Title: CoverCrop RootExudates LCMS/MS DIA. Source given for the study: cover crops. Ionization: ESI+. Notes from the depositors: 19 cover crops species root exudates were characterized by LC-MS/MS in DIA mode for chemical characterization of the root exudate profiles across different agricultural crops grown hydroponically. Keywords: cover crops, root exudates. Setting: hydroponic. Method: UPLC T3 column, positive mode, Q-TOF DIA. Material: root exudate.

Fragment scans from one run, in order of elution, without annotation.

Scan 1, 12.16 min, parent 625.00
89.0602:581 133.0863:999 144.0771:358 177.1125:580 188.1034:351 583.3915:964 583.8932:588 584.3896:352 606.3943:947 606.8964:611

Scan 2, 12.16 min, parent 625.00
89.0600:360 133.0862:582 166.0900:224 177.1122:332 583.3909:538 583.8931:341 584.3874:279 606.3937:999 606.8961:648 607.3970:227

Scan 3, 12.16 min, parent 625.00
89.0599:206 133.0861:347 177.1121:199 522.5972:177 583.3915:312 583.8924:189 584.3856:251 606.3940:999 606.8958:644 607.3980:238

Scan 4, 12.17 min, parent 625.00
89.0600:141 133.0862:231 177.1122:132 522.5975:128 583.3915:195 584.3839:252 584.8849:148 606.3941:999 606.8963:652 607.3981:233

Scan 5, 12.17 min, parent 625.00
89.0600:99 133.0861:163 177.1124:98 522.5972:91 583.3909:127 584.3825:294 584.8835:171 606.3938:999 606.8958:663 607.3978:242

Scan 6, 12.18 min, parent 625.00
89.0599:78 133.0859:125 583.3917:92 584.3819:351 584.8832:207 585.3845:74 606.3941:999 606.8958:669 607.3980:243 614.3802:78

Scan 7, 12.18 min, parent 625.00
133.0862:102 562.3680:81 584.3817:459 584.8832:270 585.3848:97 606.3936:999 606.8961:662 607.3965:236 607.9005:81 614.3806:83

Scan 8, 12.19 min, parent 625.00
133.0863:80 562.3680:111 562.8701:67 584.3814:473 584.8832:292 585.3851:102 606.3930:999 606.8948:625 607.3973:226 614.3802:66

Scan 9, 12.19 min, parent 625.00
133.0861:76 562.3679:190 562.8698:115 584.3812:614 584.8828:400 585.3846:136 606.3939:999 606.8956:670 607.3958:222 614.3801:69

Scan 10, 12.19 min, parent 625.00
133.0860:74 562.3679:290 562.8698:173 584.3802:701 584.8826:440 585.3846:148 606.3936:999 606.8958:657 607.3969:223 614.3802:64

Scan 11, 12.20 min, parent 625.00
540.3547:105 562.3679:493 562.8694:299 563.3708:100 584.3802:999 584.8820:605 585.3878:196 606.3940:724 606.8956:482 607.3978:166

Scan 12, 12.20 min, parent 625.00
540.3552:172 562.3682:601 562.8698:369 563.3710:124 584.3802:999 584.8822:608 585.3848:225 606.3942:500 606.8958:315 607.3978:110

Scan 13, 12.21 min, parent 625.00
540.3554:298 540.8571:170 562.3693:685 562.8700:401 563.3701:130 584.3807:999 584.8837:703 585.3853:215 606.3949:358 606.8967:223

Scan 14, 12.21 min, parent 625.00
540.3555:500 540.8571:289 562.3682:999 562.8691:569 563.3711:159 584.3818:838 584.8832:531 585.3850:186 606.3948:231 606.8967:142

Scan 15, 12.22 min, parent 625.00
518.3422:158 540.3552:638 540.8567:380 541.3581:118 562.3682:999 562.8707:644 563.3693:183 584.3813:578 584.8832:358 585.3849:122

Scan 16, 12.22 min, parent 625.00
518.3417:234 518.8438:132 540.3550:726 540.8564:431 541.3580:134 562.3679:999 562.8688:504 563.3705:196 584.3811:346 584.8831:211

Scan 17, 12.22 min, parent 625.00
518.3422:420 518.8441:239 540.3543:999 540.8568:571 541.3577:192 562.3682:826 562.8699:499 563.3711:170 584.3818:235 584.8831:138

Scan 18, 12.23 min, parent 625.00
496.3289:118 518.3416:552 518.8434:311 540.3552:999 540.8564:581 541.3599:205 562.3676:588 562.8694:344 563.3706:111 584.3816:118

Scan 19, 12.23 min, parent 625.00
496.3289:214 496.8311:113 518.3422:787 518.8439:437 519.3459:134 540.3553:999 540.8567:600 541.3578:182 562.3683:425 562.8702:252

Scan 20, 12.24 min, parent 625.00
496.3292:360 496.8313:196 518.3421:999 518.8438:574 519.3459:170 540.3550:928 540.8566:547 541.3585:169 562.3680:264 562.8699:154

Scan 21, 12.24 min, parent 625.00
496.3292:498 496.8312:265 518.3422:999 518.8439:575 519.3456:174 540.3552:672 540.8569:380 541.3583:118 562.3686:133 613.3406:96

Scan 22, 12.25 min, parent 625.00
474.3163:151 496.3290:678 496.8312:367 497.3326:103 518.3423:999 518.8440:577 519.3458:170 540.3552:460 540.8568:254 613.3410:105

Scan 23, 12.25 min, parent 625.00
474.3163:272 474.8184:140 496.3290:917 496.8310:512 497.3325:142 518.3421:999 518.8438:555 519.3456:170 540.3553:306 540.8566:174

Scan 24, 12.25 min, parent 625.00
474.3162:397 474.8185:204 496.3293:999 496.8315:544 497.3331:155 518.3423:757 518.8442:411 519.3455:118 540.3557:166 613.3408:117

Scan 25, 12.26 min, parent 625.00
133.0862:111 474.3161:546 474.8184:283 496.3290:999 496.8313:545 497.3327:159 518.3423:518 518.8438:281 569.3141:113 613.3408:125

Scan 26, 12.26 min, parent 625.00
452.3030:157 474.3163:758 474.8187:401 496.3292:999 496.8314:533 497.3333:157 518.3423:344 518.8442:188 569.3146:130 613.3409:130

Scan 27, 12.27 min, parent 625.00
133.0863:143 452.3036:295 474.3162:999 474.8187:511 475.3204:149 496.3294:909 496.8313:467 518.3422:213 569.3149:146 613.3411:144

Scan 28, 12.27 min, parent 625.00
133.0865:138 452.3031:386 452.8052:190 474.3163:999 474.8185:516 475.3202:140 496.3294:598 496.8314:305 569.3151:133 613.3415:130

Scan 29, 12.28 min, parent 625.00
133.0863:171 452.3033:543 452.8047:258 474.3164:999 474.8185:515 475.3199:137 496.3290:395 496.8311:209 569.3143:140 613.3408:126

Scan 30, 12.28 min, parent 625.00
133.0861:215 452.3030:804 452.8049:404 474.3160:999 474.8187:508 475.3207:146 496.3296:281 496.8309:140 569.3146:153 613.3421:143

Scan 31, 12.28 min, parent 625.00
89.0598:143 133.0860:276 177.1124:163 430.2896:196 452.3033:999 452.8053:501 474.3164:854 474.8183:411 496.3294:160 569.3149:151

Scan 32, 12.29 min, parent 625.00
89.0601:157 133.0860:316 177.1124:202 430.2897:299 452.3028:999 452.8050:472 453.3068:141 474.3160:554 474.8182:286 569.3150:150

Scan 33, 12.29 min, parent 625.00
89.0601:206 133.0865:429 177.1122:250 201.0470:169 430.2903:421 430.7914:191 452.3030:999 452.8047:466 474.3166:390 474.8185:189

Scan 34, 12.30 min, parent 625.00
89.0601:328 133.0864:691 177.1123:390 201.0472:312 279.0936:281 430.2903:631 430.7913:261 452.3029:999 452.8054:483 474.3166:262

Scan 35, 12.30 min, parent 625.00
89.0599:471 133.0860:999 177.1123:607 201.0466:392 279.0937:420 313.3109:394 430.2905:810 430.7908:355 452.3031:830 452.8037:372

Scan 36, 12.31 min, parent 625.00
89.0599:473 133.0864:999 177.1123:574 201.0462:371 279.0928:351 313.3101:359 357.3362:267 430.2897:555 452.3023:407 612.4108:364

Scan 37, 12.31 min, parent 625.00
89.0595:449 133.0863:999 177.1126:621 201.0468:440 279.0941:397 313.3108:356 357.3368:277 430.2912:409 612.4123:442 612.9156:300

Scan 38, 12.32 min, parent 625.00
89.0595:451 100.0758:229 133.0861:999 177.1126:597 201.0466:439 279.0939:467 313.3098:338 357.3366:246 612.4120:623 612.9135:403

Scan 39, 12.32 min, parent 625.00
89.0598:473 133.0862:999 177.1121:577 201.0464:371 279.0942:382 313.3108:353 357.3368:257 612.4126:706 612.9147:466 617.4601:246

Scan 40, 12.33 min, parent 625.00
89.0600:420 133.0861:999 177.1122:539 201.0464:447 279.0936:472 313.3110:309 357.3365:221 612.4115:850 612.9143:512 617.4609:457

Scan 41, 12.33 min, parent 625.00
89.0599:473 133.0862:999 177.1120:523 201.0468:385 279.0943:392 313.3105:310 612.4114:921 612.9130:538 617.4598:911 618.4637:275

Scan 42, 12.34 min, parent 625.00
89.0596:289 133.0862:625 177.1120:317 201.0466:265 279.0940:279 612.4128:658 612.9147:451 613.4162:174 617.4594:999 618.4625:330

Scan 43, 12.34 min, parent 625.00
89.0597:154 133.0859:351 177.1122:195 201.0461:166 279.0938:173 573.4334:162 612.4109:458 612.9137:306 617.4592:999 618.4628:323

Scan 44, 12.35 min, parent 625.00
89.0600:120 133.0864:241 177.1123:125 201.0471:128 279.0931:112 573.4333:216 612.4119:343 612.9141:236 617.4597:999 618.4633:329

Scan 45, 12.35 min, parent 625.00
133.0859:167 177.1122:83 201.0460:81 279.0933:82 573.4330:273 574.4372:83 612.4119:276 612.9135:180 617.4593:999 618.4630:328

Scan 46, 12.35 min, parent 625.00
133.0858:119 201.0466:75 529.4072:114 573.4327:361 574.4367:116 612.4111:251 612.9131:167 617.4589:999 618.4627:334 619.4629:74

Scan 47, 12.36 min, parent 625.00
133.0863:106 529.4073:167 573.4333:469 574.4367:143 595.4775:62 612.4116:232 612.9135:152 617.4591:999 618.4634:328 619.4643:78

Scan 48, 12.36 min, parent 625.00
133.0862:97 485.3804:98 529.4075:270 530.4109:73 573.4330:623 574.4370:188 612.4122:249 612.9136:168 617.4594:999 618.4631:328

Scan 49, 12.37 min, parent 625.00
133.0860:99 485.3807:187 529.4071:465 530.4101:128 573.4332:839 574.4365:266 612.4117:304 612.9133:193 617.4592:999 618.4628:329

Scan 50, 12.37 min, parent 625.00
441.3548:132 485.3808:331 529.4070:679 530.4108:194 573.4334:999 574.4366:305 612.4122:355 612.9139:227 617.4594:860 618.4639:289

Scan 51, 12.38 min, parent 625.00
441.3550:221 485.3813:493 529.4074:836 530.4112:235 573.4337:999 574.4370:303 612.4122:372 612.9144:242 617.4601:595 618.4637:193

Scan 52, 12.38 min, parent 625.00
441.3546:356 485.3811:715 486.3850:182 529.4072:999 530.4105:284 573.4335:904 574.4370:282 612.4122:417 612.9142:271 617.4596:379

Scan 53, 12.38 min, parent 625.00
397.3290:222 441.3548:450 485.3810:820 486.3846:225 529.4072:999 530.4106:279 573.4335:688 574.4365:206 612.4117:411 612.9138:269

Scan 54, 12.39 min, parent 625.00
397.3289:287 441.3554:611 485.3813:995 486.3850:267 529.4077:999 530.4111:279 573.4337:496 574.4373:151 612.4122:437 612.9142:285

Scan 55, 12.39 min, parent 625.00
397.3286:297 441.3547:643 442.3585:157 485.3807:999 486.3847:252 529.4067:783 530.4105:213 573.4333:283 612.4114:409 612.9132:266

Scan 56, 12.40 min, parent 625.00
397.3284:340 441.3546:744 442.3577:180 485.3809:999 486.3845:259 529.4069:636 530.4103:174 573.4333:163 612.4114:437 612.9133:277

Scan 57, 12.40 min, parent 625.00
397.3286:359 441.3549:848 442.3582:199 471.2362:252 485.3809:999 486.3844:246 529.4070:504 550.6285:462 612.4118:486 612.9141:320

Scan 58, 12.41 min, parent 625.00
397.3284:316 441.3546:756 471.2358:566 485.3810:754 486.3841:200 529.4067:310 550.6276:999 551.6313:385 612.4114:465 612.9135:315

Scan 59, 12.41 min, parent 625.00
201.0466:106 397.3290:132 441.3546:308 471.2359:570 472.2396:113 485.3810:283 550.6282:999 551.6318:417 612.4112:250 612.9141:191

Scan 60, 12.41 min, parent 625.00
201.0466:78 279.0931:76 441.3540:133 471.2361:501 472.2389:98 485.3801:93 550.6283:999 551.6316:382 612.4120:187 612.9145:113

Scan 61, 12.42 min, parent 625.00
201.0463:65 279.0940:66 441.3544:54 471.2358:471 472.2396:95 550.6278:999 551.6313:386 552.6345:70 612.4117:144 612.9144:95

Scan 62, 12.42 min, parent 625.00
201.0462:62 279.0934:56 369.2991:41 471.2357:429 472.2390:82 550.6281:999 551.6313:388 552.6342:70 612.4110:134 612.9137:85

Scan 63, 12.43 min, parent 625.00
201.0470:67 256.2637:54 279.0937:60 471.2361:397 472.2397:80 550.6285:999 551.6317:389 552.6350:74 612.4117:142 612.9139:93

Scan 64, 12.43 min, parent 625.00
201.0465:64 256.2638:116 279.0937:65 471.2361:295 472.2394:58 550.6282:999 551.6313:388 552.6348:72 612.4114:169 612.9139:111

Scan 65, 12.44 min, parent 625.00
201.0468:72 256.2641:210 279.0933:64 471.2364:185 550.6285:999 551.6319:391 552.6342:72 612.4125:226 612.9145:144 613.4160:54

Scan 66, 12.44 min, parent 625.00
201.0467:81 256.2640:324 279.0936:78 471.2368:101 550.6289:999 551.6319:380 552.6362:73 612.4119:294 612.9139:185 613.4158:72

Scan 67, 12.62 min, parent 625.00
100.0761:249 201.0469:517 256.2642:999 257.2668:150 279.0937:517 338.3420:746 339.3449:148 355.0702:406 371.1011:207 567.3862:151

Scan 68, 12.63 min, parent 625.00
100.0757:370 201.0465:728 256.2635:941 266.9998:373 279.0937:806 281.0514:290 338.3421:742 355.0701:999 356.0706:278 371.1013:511

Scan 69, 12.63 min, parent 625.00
100.0760:311 201.0465:665 256.2639:406 266.9996:405 279.0940:655 281.0520:278 338.3428:280 355.0699:999 356.0703:300 371.1017:547

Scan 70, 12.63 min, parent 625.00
201.0467:475 207.0328:297 223.0648:250 267.0004:425 279.0941:501 281.0513:286 341.0180:243 355.0705:999 356.0710:296 371.1013:544

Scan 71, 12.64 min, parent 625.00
100.0767:227 201.0470:446 207.0326:301 266.9995:433 279.0938:471 281.0518:271 341.0186:233 355.0701:999 356.0704:312 371.1010:566

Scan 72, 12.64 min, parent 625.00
73.0469:297 100.0761:431 201.0470:494 207.0330:286 267.0004:335 279.0945:544 281.0527:254 355.0711:999 356.0729:262 371.1032:609

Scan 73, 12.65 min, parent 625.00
201.0467:556 207.0330:290 223.0642:243 266.9996:455 279.0936:535 281.0511:286 341.0177:267 355.0696:999 356.0708:290 371.1004:525

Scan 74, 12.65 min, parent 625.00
100.0760:259 201.0467:600 207.0330:281 266.9997:395 279.0936:592 281.0512:285 341.0183:238 355.0694:999 356.0705:294 371.1014:565

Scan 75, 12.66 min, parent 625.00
100.0760:410 201.0469:782 207.0334:330 267.0005:463 279.0938:751 321.3156:287 338.3427:580 355.0699:999 356.0714:287 371.1017:601

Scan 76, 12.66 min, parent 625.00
95.0857:374 97.1015:384 100.0757:379 135.1171:364 201.0467:580 279.0939:611 303.3050:472 321.3155:482 338.3416:999 355.0696:464

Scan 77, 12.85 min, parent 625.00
89.0598:164 133.0860:278 144.0769:102 177.1122:163 188.1031:105 598.3966:172 598.8983:108 620.4095:999 620.9114:682 621.4132:248

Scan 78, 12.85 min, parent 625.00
89.0598:121 133.0860:200 144.0767:73 166.0897:73 177.1122:120 598.3961:219 598.8986:140 620.4091:999 620.9111:685 621.4128:251

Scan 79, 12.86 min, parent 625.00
89.0599:98 133.0860:162 177.1123:99 598.3963:310 598.8983:197 599.4003:71 620.4081:999 620.9108:646 621.4124:275 621.9175:66

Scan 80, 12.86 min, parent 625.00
89.0600:70 133.0860:117 177.1123:69 598.3965:342 598.8984:219 599.4006:82 620.4096:999 620.9102:668 621.4113:228 621.9122:65

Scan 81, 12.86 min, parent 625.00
89.0596:53 133.0858:90 576.3831:77 598.3962:410 598.8980:262 599.3998:96 620.4098:999 620.9110:632 621.4141:234 621.9119:54

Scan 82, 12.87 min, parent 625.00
133.0859:82 576.3835:125 576.8853:75 598.3961:442 598.8975:310 599.3989:104 620.4088:999 620.9108:636 621.4128:221 621.9127:56

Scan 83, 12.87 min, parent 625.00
133.0859:79 576.3830:194 576.8851:125 598.3958:641 598.8983:414 599.4017:144 620.4092:999 620.9109:637 621.4127:224 621.9133:81

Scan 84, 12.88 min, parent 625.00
133.0862:97 576.3836:374 576.8853:230 577.3867:82 598.3954:929 598.8979:586 599.4003:208 620.4086:999 620.9108:696 621.4128:260

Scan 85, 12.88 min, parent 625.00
554.3703:99 576.3834:485 576.8851:309 577.3867:109 598.3961:999 598.8970:634 599.4001:222 620.4095:484 620.9111:326 621.4131:120

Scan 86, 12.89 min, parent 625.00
554.3704:180 554.8723:107 576.3828:575 576.8849:354 577.3846:120 598.3958:999 598.8972:672 599.3988:210 620.4092:324 620.9114:218

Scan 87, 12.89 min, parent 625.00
554.3703:298 554.8720:179 576.3834:798 576.8849:502 577.3840:141 598.3966:999 598.8981:579 599.3998:229 620.4092:190 620.9111:120

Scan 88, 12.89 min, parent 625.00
133.0861:96 554.3704:460 554.8721:276 576.3815:999 576.8857:635 577.3856:208 598.3967:618 598.8983:403 599.4001:145 620.4096:102

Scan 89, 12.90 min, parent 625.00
133.0861:87 532.3577:119 554.3707:547 554.8723:347 555.3734:112 576.3828:999 576.8848:595 577.3861:189 598.3964:368 598.8984:238

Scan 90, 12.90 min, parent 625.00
532.3572:201 532.8590:114 554.3700:716 554.8708:410 555.3732:123 576.3833:999 576.8848:610 577.3856:191 598.3962:217 598.8979:136

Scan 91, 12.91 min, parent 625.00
133.0861:96 532.3575:361 532.8592:211 554.3707:999 554.8720:588 555.3732:174 576.3836:688 576.8850:436 577.3867:151 598.3964:128

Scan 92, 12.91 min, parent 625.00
133.0862:83 532.3577:454 532.8593:266 533.3604:83 554.3709:999 554.8729:609 555.3771:181 576.3834:440 576.8853:274 577.3870:90

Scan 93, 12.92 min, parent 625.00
133.0860:83 510.3444:124 532.3573:588 532.8590:345 533.3605:107 554.3699:999 554.8716:572 555.3749:198 576.3834:270 576.8851:166

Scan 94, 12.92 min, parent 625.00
510.3440:288 510.8461:161 532.3577:999 532.8577:528 533.3602:141 554.3699:947 554.8715:588 555.3729:187 576.3831:207 576.8848:124

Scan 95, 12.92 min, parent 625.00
133.0861:103 510.3442:386 510.8461:220 532.3566:999 532.8576:601 533.3602:161 554.3702:631 554.8721:374 555.3728:122 613.3406:93

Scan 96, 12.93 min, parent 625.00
133.0861:108 510.3442:577 510.8460:323 511.3478:95 532.3573:999 532.8589:610 533.3606:194 554.3704:434 554.8721:256 613.3403:96

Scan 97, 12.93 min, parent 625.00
133.0860:113 488.3321:161 510.3447:801 510.8466:458 511.3485:135 532.3578:999 532.8594:584 533.3610:183 554.3707:267 554.8725:153

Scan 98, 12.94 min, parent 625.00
133.0861:120 488.3311:281 488.8333:153 510.3443:999 510.8459:567 511.3474:170 532.3572:845 532.8586:482 533.3607:150 554.3705:145

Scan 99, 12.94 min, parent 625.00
133.0861:119 488.3316:393 488.8336:206 510.3446:999 510.8463:560 511.3482:169 532.3575:553 532.8593:309 569.3147:99 613.3407:114

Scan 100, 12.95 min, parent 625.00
133.0861:126 488.3315:564 488.8336:305 510.3443:999 510.8462:554 511.3477:163 532.3575:355 532.8594:196 569.3143:108 613.3404:120
